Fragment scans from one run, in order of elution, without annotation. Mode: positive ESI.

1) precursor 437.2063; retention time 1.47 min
s (above 30% of base peak):
189.0408 321.1190 437.2041
m (10-30%):
115.0058 133.0172 171.0295 188.0697 191.0519 303.1163 322.1261

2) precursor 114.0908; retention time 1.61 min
s (above 30% of base peak):
114.0909
w (below 10%):
90.9473

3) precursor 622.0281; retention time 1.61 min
s (above 30% of base peak):
622.0294
m (10-30%):
540.0096
w (below 10%):
268.9832 287.9460 290.9219 309.9471 331.9755 393.9673 477.9810 558.0121

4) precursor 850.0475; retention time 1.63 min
s (above 30% of base peak):
807.9998
m (10-30%):
175.9885 675.9778 809.0100 850.0350
w (below 10%):
256.9709 359.9441 475.2917 563.9512 716.9181

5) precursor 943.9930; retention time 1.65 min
s (above 30% of base peak):
943.9939
m (10-30%):
175.0338 216.0941 281.0730 431.9503 758.9684 890.0450
w (below 10%):
282.0934 481.0822 815.3006

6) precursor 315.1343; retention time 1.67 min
s (above 30% of base peak):
157.0827 182.0912 198.1322 211.1019 224.1088 238.0867 252.0942 256.0892 298.1113 299.1075

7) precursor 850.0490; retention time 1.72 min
s (above 30% of base peak):
807.9962
m (10-30%):
246.9305 339.9347 523.9633 661.6282 675.9688 676.9785 807.9062 809.0018 811.1407

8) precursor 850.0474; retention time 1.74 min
s (above 30% of base peak):
808.0051
m (10-30%):
809.0017 850.0510
w (below 10%):
100.0757 157.0824 227.9240 235.9873 644.1954 675.9885 809.1859

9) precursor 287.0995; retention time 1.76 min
s (above 30% of base peak):
287.1013
m (10-30%):
166.0857
w (below 10%):
115.0865 152.0339 157.0463 162.1026 176.1076 273.9572 285.1003 285.1615

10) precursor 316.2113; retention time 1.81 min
s (above 30% of base peak):
102.0919 316.2131
w (below 10%):
82.0711 84.0792 102.9432 124.1172 157.0831 161.0625 183.0910 227.1245

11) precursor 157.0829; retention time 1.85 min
s (above 30% of base peak):
157.0852
w (below 10%):
83.0586 107.0875 112.1109 116.0723 116.9788 133.0149 133.9785 135.0264 146.0244

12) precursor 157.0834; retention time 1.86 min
s (above 30% of base peak):
157.0827
m (10-30%):
125.0013
w (below 10%):
98.0964 106.9904 111.9548 115.0112 133.0517 135.0281 141.0894 146.9567

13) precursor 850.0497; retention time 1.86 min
s (above 30% of base peak):
807.9989
m (10-30%):
371.0020 580.5748 675.9900 720.0759 809.0011 850.0541
w (below 10%):
202.9278 367.0931 663.1156

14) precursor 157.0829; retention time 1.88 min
s (above 30% of base peak):
157.0826
m (10-30%):
114.1337 146.0276
w (below 10%):
113.9633 124.9891 125.0106 135.9635 140.0739 142.0579 147.0424

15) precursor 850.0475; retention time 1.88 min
s (above 30% of base peak):
807.9977
m (10-30%):
543.9537 809.0012 850.0543
w (below 10%):
229.9247 298.0026 319.9356 571.5110 603.0181 847.9216

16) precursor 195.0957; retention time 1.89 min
s (above 30% of base peak):
195.0919
m (10-30%):
121.0218 124.0862 135.0400
w (below 10%):
138.0718 145.0317 149.1091 152.9330 177.0602 182.0650

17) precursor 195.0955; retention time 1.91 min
s (above 30% of base peak):
89.0622 97.9924 136.0975 138.0641 147.0566 149.1020 154.9907 161.8849 170.9670 191.9957

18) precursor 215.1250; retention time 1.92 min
s (above 30% of base peak):
215.1272
w (below 10%):
78.0312 135.9704 149.9392 153.0848 167.9501 174.0733 181.1213 185.9325 197.1487

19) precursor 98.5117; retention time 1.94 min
s (above 30% of base peak):
87.0042
m (10-30%):
77.9965 96.0094

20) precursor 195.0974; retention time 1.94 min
s (above 30% of base peak):
138.0653 195.0967
m (10-30%):
113.9628 122.0674 124.9986 131.0071 135.0434 149.1304 154.9587 178.9449

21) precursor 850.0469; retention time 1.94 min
s (above 30% of base peak):
808.0052 850.0443
m (10-30%):
245.9367 543.9561 809.0034
w (below 10%):
183.9541 185.9994 336.7747 358.0410 807.9269

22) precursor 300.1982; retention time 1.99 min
s (above 30% of base peak):
193.1385 250.1568 300.1989
m (10-30%):
123.1154 145.0562 202.1092 216.1076 216.1255
w (below 10%):
245.1561 291.0942

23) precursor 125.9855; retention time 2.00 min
s (above 30% of base peak):
84.9590
m (10-30%):
81.0685 82.0626 102.9755 114.0395 115.0329
w (below 10%):
109.1029

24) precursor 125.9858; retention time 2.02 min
s (above 30% of base peak):
84.9587
m (10-30%):
83.0498 96.0324 96.9946 99.0032 109.0247 118.9920

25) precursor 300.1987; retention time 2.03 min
s (above 30% of base peak):
193.1391 300.1949
m (10-30%):
159.0719 173.1171 187.0224 192.0096 244.1257 250.1570 272.0016 298.1794

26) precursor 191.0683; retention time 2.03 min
s (above 30% of base peak):
98.9734 117.0882 121.9694 125.9831 146.0624 150.0916 158.0530 167.0419 175.0793 191.0682

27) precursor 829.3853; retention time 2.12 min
s (above 30% of base peak):
324.1492 829.3848
m (10-30%):
136.0403 197.0714 283.9693 290.0272 296.1526 340.1263 535.4086 536.4168

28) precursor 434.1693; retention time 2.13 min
s (above 30% of base peak):
120.0771 152.9096 177.1138 264.9872 302.0734 331.2204 412.0975 415.2485 420.2201 432.2823

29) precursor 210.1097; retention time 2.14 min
s (above 30% of base peak):
210.1110
w (below 10%):
97.0087 124.9637 126.9497 139.0725 149.9673 162.9703 168.9185 186.0104 186.0354

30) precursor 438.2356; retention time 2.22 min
s (above 30% of base peak):
220.1126 235.1538 394.2466
m (10-30%):
183.0371 244.9233 289.1040 294.9791 360.9767 395.2596 415.2106

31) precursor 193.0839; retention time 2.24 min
s (above 30% of base peak):
151.0764 193.0820
m (10-30%):
99.0017 108.9848 126.9969 128.9857 150.9381 151.0258 174.9837 186.0684

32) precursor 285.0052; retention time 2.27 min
s (above 30% of base peak):
117.0566 223.9722 225.9675 265.9822 267.9780 285.0076
m (10-30%):
143.0724 158.0821 169.0536 224.9709

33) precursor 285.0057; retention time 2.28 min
s (above 30% of base peak):
225.9682 267.9783
m (10-30%):
117.0560 143.0717 223.9714 265.9807 268.9844
w (below 10%):
169.0525 226.9709 285.0082

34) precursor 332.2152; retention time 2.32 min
s (above 30% of base peak):
173.1271 201.1253 332.2122
m (10-30%):
86.0961
w (below 10%):
87.0995 126.0232 189.0248 224.8941 231.0703 307.0339

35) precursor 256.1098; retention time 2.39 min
s (above 30% of base peak):
139.0289 238.0959 256.1118
m (10-30%):
143.0888 159.1129 169.0235 198.9967 213.0368 223.0554 239.0984

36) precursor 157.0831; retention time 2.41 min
s (above 30% of base peak):
157.0825
m (10-30%):
110.0701 130.0640 133.9793 143.0160
w (below 10%):
106.9877 118.9629 140.9526 149.9588

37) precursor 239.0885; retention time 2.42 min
s (above 30% of base peak):
134.0909 141.9604 152.8783 161.0106 175.0018 181.0961 211.9760 214.9362 216.0128 222.1468

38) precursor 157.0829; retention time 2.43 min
s (above 30% of base peak):
157.0832
m (10-30%):
109.0483 114.9663 137.9645 139.1119
w (below 10%):
97.9905 113.9622 115.9621 125.0017 146.0607

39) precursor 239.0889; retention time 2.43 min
s (above 30% of base peak):
239.0886
m (10-30%):
97.9691 139.9619 159.9603 161.1286 178.0584 186.9893 215.0385 221.1280 222.1114

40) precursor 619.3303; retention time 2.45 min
s (above 30% of base peak):
477.9941 540.0048 619.3248
m (10-30%):
189.0915 206.9692 269.9384 287.9438 339.1275 475.9840 558.0300

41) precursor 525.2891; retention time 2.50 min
s (above 30% of base peak):
525.2895
w (below 10%):
151.0727 213.0469 248.9136 250.0360 293.0664 298.0424 469.0273 498.4941 523.2702

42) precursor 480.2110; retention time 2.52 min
s (above 30% of base peak):
194.0787 399.1809 480.2105
m (10-30%):
177.0310 189.1415 194.1022 223.1032 235.0105 244.9758 318.1289

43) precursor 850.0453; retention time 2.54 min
s (above 30% of base peak):
807.9971
m (10-30%):
675.9903 850.0571
w (below 10%):
143.0543 411.9512 499.0483 545.2140 652.9226 776.9362 848.0800

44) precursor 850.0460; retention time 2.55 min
s (above 30% of base peak):
807.9960 850.0423
m (10-30%):
809.0009
w (below 10%):
248.9123 321.7708 463.2039 523.9519 543.9522 566.8878 675.9780

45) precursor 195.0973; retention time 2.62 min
s (above 30% of base peak):
195.0952
m (10-30%):
113.9649 128.0475 133.0549 136.9234 148.0247 148.0710 154.9711 162.0676 188.9666

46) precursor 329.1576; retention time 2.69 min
s (above 30% of base peak):
255.1206 329.1558
m (10-30%):
137.0592 183.0611 235.1322 237.1043 257.1592 281.0857 327.0714 327.1822

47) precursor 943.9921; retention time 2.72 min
s (above 30% of base peak):
943.9979
w (below 10%):
129.1000 151.0123 301.0391 303.8812 321.8998 458.2081 476.3319 622.7518 688.7363

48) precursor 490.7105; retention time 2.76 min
s (above 30% of base peak):
490.7090
m (10-30%):
110.0742 296.1556
w (below 10%):
281.1533 324.1252 325.1065 354.1346 355.0894 419.1382 454.1372

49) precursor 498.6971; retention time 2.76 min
s (above 30% of base peak):
86.0961 498.7007
m (10-30%):
108.9948 138.0696 310.1319 350.0671 350.0906 354.1024 480.1743 490.2017

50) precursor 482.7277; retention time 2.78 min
s (above 30% of base peak):
110.0696 482.7307
m (10-30%):
96.0583 387.9307 389.1584 393.1963 416.8685 426.2144 454.7068 474.7169

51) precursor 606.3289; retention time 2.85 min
s (above 30% of base peak):
606.3312
m (10-30%):
110.0690 159.0891 225.1694 242.1962 253.1640 405.2138 407.2460 484.2374 541.2905

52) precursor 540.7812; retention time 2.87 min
s (above 30% of base peak):
195.0767 498.4970 507.4938
m (10-30%):
123.0043 227.9274 268.1090 424.8623 432.4832 498.9908 507.9879

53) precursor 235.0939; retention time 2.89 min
s (above 30% of base peak):
235.0947
m (10-30%):
115.9543 124.0829 132.0100 146.9761 160.0650 161.1323 165.0091 175.1108 197.1165

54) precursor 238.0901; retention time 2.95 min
s (above 30% of base peak):
158.1032 238.0924
m (10-30%):
119.0867 120.0147 123.0390 123.0865 134.1034 179.1052 197.0661 213.9206

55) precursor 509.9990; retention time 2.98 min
s (above 30% of base peak):
333.1305
m (10-30%):
165.0693 262.0382 273.0966 276.8754 312.9171 334.1218 436.2704 451.3280 492.2637

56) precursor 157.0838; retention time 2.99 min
s (above 30% of base peak):
157.0836
m (10-30%):
95.0835 101.0574 110.0950 114.9865 131.9739 132.9708 142.9849
w (below 10%):
139.9598 142.9708

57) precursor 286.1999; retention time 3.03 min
s (above 30% of base peak):
286.2022
m (10-30%):
85.0277 144.1007 227.1306
w (below 10%):
113.0570 153.0312 184.9688 188.0253 244.1538 269.0434

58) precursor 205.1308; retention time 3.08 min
s (above 30% of base peak):
205.1318
m (10-30%):
178.1214
w (below 10%):
127.0782 144.9953 163.0005 171.0970 180.9883 182.9974 192.9221 196.1279

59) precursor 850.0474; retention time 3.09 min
s (above 30% of base peak):
808.0024
m (10-30%):
245.9348 809.0111 850.0580
w (below 10%):
165.8716 227.9221 234.9632 337.1458 363.9177 563.9565

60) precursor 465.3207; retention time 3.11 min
s (above 30% of base peak):
465.3217
m (10-30%):
81.0691 139.0070 216.0415 229.0957 237.1553 302.1893 377.1735 429.3027 457.4957

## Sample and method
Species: Homo sapiens
Acquired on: maXis 4G
Preparation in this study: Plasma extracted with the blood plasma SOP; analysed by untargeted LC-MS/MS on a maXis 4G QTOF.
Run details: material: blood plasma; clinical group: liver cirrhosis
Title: Nobel twin study blood plasma
